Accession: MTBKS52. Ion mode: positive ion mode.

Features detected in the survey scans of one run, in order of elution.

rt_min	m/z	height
4.86	330.083	5.4e1
4.86	1511.412	3.2e1
4.86	211.140	2.6e1
4.86	1565.339	2.5e1
4.86	795.128	2.4e1
4.86	1573.469	2.2e1
4.87	1512.449	3.3e1
4.87	1543.439	3.3e1
4.87	1564.368	2.9e1
4.87	785.207	2.7e1
4.87	797.683	1.8e1
4.87	363.087	1.5e1
4.88	1594.361	3.7e1
4.88	492.140	3.2e1
4.88	1567.392	1.2e1
4.89	798.183	3.7e1
4.89	413.077	2.1e1
4.89	336.201	1.0e1
4.90	770.211	3.7e1
4.90	525.141	3.3e1
4.90	546.065	2.1e1
4.91	110.022	1.1e1
4.92	467.052	1.5e1
4.94	321.069	3.4e1
4.94	111.984	1.4e1
4.94	110.022	1.1e1
4.96	581.171	4.0e1
4.96	158.010	1.0e1
4.97	495.141	4.5e1
4.97	128.959	2.9e1
4.97	565.160	2.3e1
4.97	251.186	1.4e1
4.99	700.203	3.5e1
5.00	102.095	3.1e1
5.01	594.285	3.9e1
5.01	186.968	1.8e1
5.02	738.123	4.3e1
5.02	701.192	3.2e1
5.02	673.203	1.8e1
5.02	115.969	1.1e1
5.02	143.958	8.6e0
5.03	661.183	2.6e1
5.03	702.173	1.4e1
5.05	237.117	2.9e1
5.06	589.205	4.5e1
5.07	112.021	1.2e1
5.10	113.968	5.0e1
5.10	128.955	2.9e1
5.10	307.111	1.8e1
5.11	493.148	4.3e1
5.11	182.988	1.6e1
5.11	745.224	1.3e1
5.12	201.020	2.1e1
5.12	332.102	1.1e1
5.12	111.990	1.0e1
5.12	795.136	2.2e1
5.13	358.288	2.5e1
5.14	112.018	1.4e1
5.17	800.182	4.1e1
5.17	114.975	8.1e0
5.18	130.975	2.3e1
5.18	378.245	1.8e1
5.18	607.179	2.5e1
5.18	102.097	2.2e1
5.18	717.244	1.0e1
5.20	601.190	4.7e1
5.20	182.995	1.7e1
5.21	550.251	2.9e1
5.22	520.218	1.6e1
5.23	416.270	4.2e1
5.23	351.078	3.6e1
5.23	464.144	2.6e1
5.23	761.261	2.6e1
5.23	401.168	4.1e1
5.23	778.293	2.1e1
5.24	891.189	5.7e1
5.24	105.038	3.8e1
5.25	419.182	8.9e0
5.26	876.199	2.1e1
5.26	112.022	1.4e1
5.26	110.022	9.1e0
5.27	634.080	8.6e0
5.28	592.071	4.7e1
5.28	636.058	2.0e1
5.28	185.989	1.0e1
5.29	1530.325	4.2e1
5.29	1533.343	1.5e1
5.29	1477.397	2.8e1
5.29	1018.281	1.5e1
5.30	525.138	5.8e1
5.30	1181.348	3.0e1
5.30	1321.318	2.5e1
5.30	332.098	2.4e1
5.30	983.269	2.2e1
5.31	757.210	4.8e1
5.31	522.264	1.8e1
5.33	507.125	3.2e1
5.33	209.090	1.2e1
5.34	799.188	2.5e1
5.34	943.138	1.6e1
5.35	424.124	4.2e1
5.35	393.196	3.4e1
5.35	417.266	1.1e1
5.38	837.834	1.1e1
5.40	113.969	5.5e1
5.40	838.021	1.0e1
5.40	867.264	1.4e1
5.41	158.968	6.1e1
5.41	520.243	4.0e1
5.41	449.119	2.8e1
5.41	186.962	2.3e1
5.41	381.124	1.1e1
5.41	114.975	1.1e1
5.43	130.971	2.8e1
5.43	112.019	2.2e1
5.44	130.974	3.7e1
5.44	775.228	2.9e1
5.45	142.966	1.3e1
5.46	185.992	1.9e1
5.46	182.989	1.1e1
5.47	685.178	1.5e1
5.48	392.262	3.7e1
5.48	509.144	3.0e1
5.49	155.007	3.6e1
5.50	741.220	4.2e1
5.50	845.234	2.6e1
5.51	110.023	1.5e1
5.51	546.067	1.1e1
5.51	772.249	2.7e1
5.51	185.996	1.3e1
5.52	186.964	2.6e1
5.52	964.291	2.3e1
5.52	447.224	2.2e1
5.52	111.986	1.6e1
5.52	655.176	1.4e1
5.53	491.122	2.3e1
5.53	492.139	1.8e1
5.53	496.135	1.2e1
5.56	715.193	4.5e1
5.56	718.232	1.1e1
5.58	201.018	1.9e1
5.58	823.380	1.1e1
5.58	823.080	1.0e1
5.59	627.276	1.2e1
5.60	234.992	1.0e1
5.61	100.510	1.1e1
5.61	769.274	1.5e1
5.61	158.011	1.2e1
5.61	736.267	1.0e1
5.62	110.027	1.6e1
5.62	515.149	1.1e1
5.63	130.970	3.6e1
5.63	652.240	1.2e1
5.63	114.976	8.1e0
5.64	113.967	5.7e1
5.64	563.301	5.1e1
5.64	112.018	1.8e1
5.65	209.093	1.1e1
5.66	100.514	1.0e1
5.67	551.150	2.9e1
5.67	102.098	2.5e1
5.67	495.141	9.1e0
5.68	110.021	1.9e1
5.69	741.231	3.2e1
5.70	768.321	1.9e1
5.71	130.974	3.0e1
5.71	741.207	2.6e1
5.71	677.407	1.9e1
5.72	773.256	4.5e1
5.72	100.511	1.2e1
5.72	285.186	1.7e1
5.73	711.205	1.8e1
5.73	770.390	1.2e1
5.73	673.208	9.1e0
5.74	285.180	3.2e1
5.75	186.965	2.5e1
5.77	102.095	2.6e1
5.78	169.981	1.3e1
5.78	659.179	2.8e1
5.81	1130.749	1.0e1
5.82	925.360	1.8e1
5.82	601.333	9.6e0
5.85	817.231	1.0e1
5.86	130.973	2.6e1
5.86	493.143	1.9e1
5.87	593.153	1.5e1
5.89	329.995	4.8e1
5.89	121.033	3.1e1
5.89	158.968	6.0e1
5.89	237.963	4.9e1
5.89	1310.399	3.1e1
5.89	775.229	3.0e1
5.89	565.174	1.3e1
5.90	771.217	2.4e1
5.90	201.017	1.8e1
5.90	185.992	1.6e1
5.92	358.152	4.3e1
5.92	341.145	2.9e1
5.92	111.986	2.1e1
5.92	115.973	1.3e1
5.94	340.137	1.6e1
5.94	1023.597	1.3e1
5.95	742.226	1.3e1
5.96	130.970	3.9e1
5.96	201.013	2.1e1
5.99	741.229	2.2e1
6.00	130.974	3.4e1
6.00	128.956	3.8e1
6.00	169.978	1.4e1
6.02	631.179	5.5e1
6.02	110.023	1.6e1
6.03	469.123	5.7e1
6.07	659.201	5.2e1
6.08	130.970	2.9e1
6.08	112.018	2.8e1
6.08	115.969	1.5e1
6.09	353.099	3.5e1
6.09	493.148	1.9e1
6.10	331.090	3.0e1
6.11	771.220	9.1e0
6.12	111.023	5.6e1
6.12	155.010	2.6e1
6.12	817.253	1.6e1
6.12	149.959	1.2e1
6.15	100.513	1.4e1
6.15	865.279	1.2e1
6.17	130.973	3.9e1
6.17	111.981	1.1e1
6.17	177.056	9.1e0
6.20	186.967	2.7e1
6.20	477.156	1.8e1
6.20	169.979	1.1e1
6.21	1048.376	1.6e1
6.21	182.991	1.6e1
6.21	177.061	1.1e1
6.22	155.005	2.9e1
6.23	659.198	1.5e1
6.23	145.936	9.1e0
6.24	110.021	1.3e1
6.25	316.168	1.7e1
6.26	114.977	9.1e0
6.27	690.223	2.9e1
6.27	112.019	2.5e1
6.28	209.159	1.6e1
6.28	527.173	1.3e1
6.30	430.140	4.5e1
6.30	179.151	2.8e1
6.31	463.313	1.7e1
6.32	158.013	1.3e1
6.33	139.992	1.4e1
6.34	442.277	3.4e1
6.35	669.198	5.3e1
6.35	102.094	2.5e1
6.35	115.971	1.2e1
6.36	111.985	1.5e1
6.36	479.164	1.2e1
6.37	128.958	3.4e1
6.38	158.006	1.0e1
6.38	184.985	8.2e0
6.38	255.220	4.6e1
6.38	521.293	1.8e1
6.38	201.008	1.7e1
6.39	600.347	2.7e1
6.40	155.006	2.9e1
6.40	615.186	2.6e1
6.41	555.163	1.4e1
6.46	112.020	2.9e1
6.46	166.093	2.6e1
6.46	143.967	1.0e1
6.46	896.298	9.1e0
6.47	405.125	3.0e1
6.48	186.962	2.7e1
6.48	110.024	2.4e1
6.49	114.975	1.2e1
6.50	110.019	1.3e1
6.51	493.139	9.1e0
6.52	102.094	2.0e1
6.54	143.972	1.0e1
6.55	169.982	1.1e1
6.59	128.954	3.5e1
6.59	182.986	3.0e1
6.59	257.234	1.3e1
6.60	567.321	5.0e1
6.60	800.293	4.1e1
6.60	550.324	3.2e1
6.60	764.422	3.2e1
6.60	729.378	3.0e1
6.60	185.992	1.6e1
6.60	128.958	4.8e1
6.60	297.227	1.5e1
6.61	315.240	5.8e1
6.61	765.412	9.1e0
6.63	155.003	4.3e1
6.63	110.020	1.7e1
6.66	764.404	1.4e1
6.66	143.964	1.1e1
6.68	172.000	9.0e0
6.69	158.007	1.4e1
6.71	112.019	2.5e1
6.71	117.963	9.1e0
6.72	110.023	1.6e1
6.74	145.938	1.2e1
6.76	201.016	1.9e1
6.77	155.007	4.5e1
6.77	186.963	2.4e1
6.77	111.988	1.7e1
6.78	130.972	4.1e1
6.79	821.282	1.6e1
6.80	143.968	1.2e1
6.85	115.973	1.4e1
6.87	155.009	2.5e1
6.87	111.984	1.8e1
6.87	145.938	1.1e1
6.88	128.959	3.5e1
6.89	185.992	2.0e1
6.90	128.955	4.3e1
6.90	102.096	2.3e1
6.90	171.997	1.0e1
6.92	158.007	1.2e1
6.94	182.990	2.4e1
6.94	159.971	1.2e1
6.94	519.266	8.1e0
6.95	581.319	1.0e1
6.95	114.972	8.1e0
6.96	112.021	2.5e1
6.97	169.983	1.2e1
6.98	557.175	6.1e1
6.98	182.994	2.6e1
6.98	102.096	2.5e1
6.99	113.968	5.7e1
6.99	201.013	3.2e1
7.00	111.524	9.2e0
7.02	130.975	3.4e1
7.02	139.997	8.6e0
7.03	111.987	2.0e1
7.03	315.242	9.6e0
7.04	715.078	3.1e1
7.04	110.022	1.9e1
7.05	186.966	3.1e1
7.06	430.004	2.5e1
7.08	155.007	3.5e1
7.08	143.964	1.2e1
7.09	128.959	4.4e1
7.09	112.018	2.5e1
7.09	142.964	1.0e1
7.10	301.075	2.6e1
7.11	707.387	1.1e1
7.12	360.287	5.6e1
7.12	487.354	5.5e1
7.12	585.425	5.1e1
7.12	1091.524	4.3e1
7.12	719.394	2.5e1
7.12	107.090	2.0e1
7.12	718.371	2.0e1
7.12	723.378	1.8e1
7.13	712.211	5.8e1
7.13	133.105	4.7e1
7.13	695.413	3.7e1
7.13	150.142	2.5e1
7.13	594.298	2.5e1
7.13	111.084	1.2e1
7.14	374.298	5.1e1
7.14	709.383	5.0e1
7.14	387.160	3.3e1
7.14	775.292	1.8e1
7.14	163.040	1.4e1
7.15	528.173	4.2e1
7.15	167.148	3.0e1
7.15	325.112	8.9e0
7.15	267.079	3.8e1
7.16	557.174	4.4e1
7.16	182.988	2.3e1
7.17	497.154	5.7e1
7.17	171.109	2.0e1
7.17	963.441	1.9e1
7.18	315.245	2.1e1
7.18	598.335	1.8e1
7.18	265.227	1.0e1
7.19	186.962	1.9e1
7.20	716.403	1.4e1
7.20	185.992	1.2e1
7.23	115.971	1.5e1
7.25	659.147	3.4e1
7.26	660.169	1.1e1
7.29	102.096	2.1e1
7.29	111.523	1.1e1
7.29	139.972	1.1e1
7.30	241.887	1.0e1
7.30	184.990	9.1e0
7.33	331.096	1.5e1
7.35	158.010	1.4e1
7.37	155.003	3.1e1
7.37	473.149	2.0e1
7.37	127.042	1.3e1
7.38	186.966	3.0e1
7.38	156.972	1.3e1
7.38	401.173	1.3e1
7.38	130.014	1.1e1
7.40	110.023	2.3e1
7.40	114.972	1.2e1
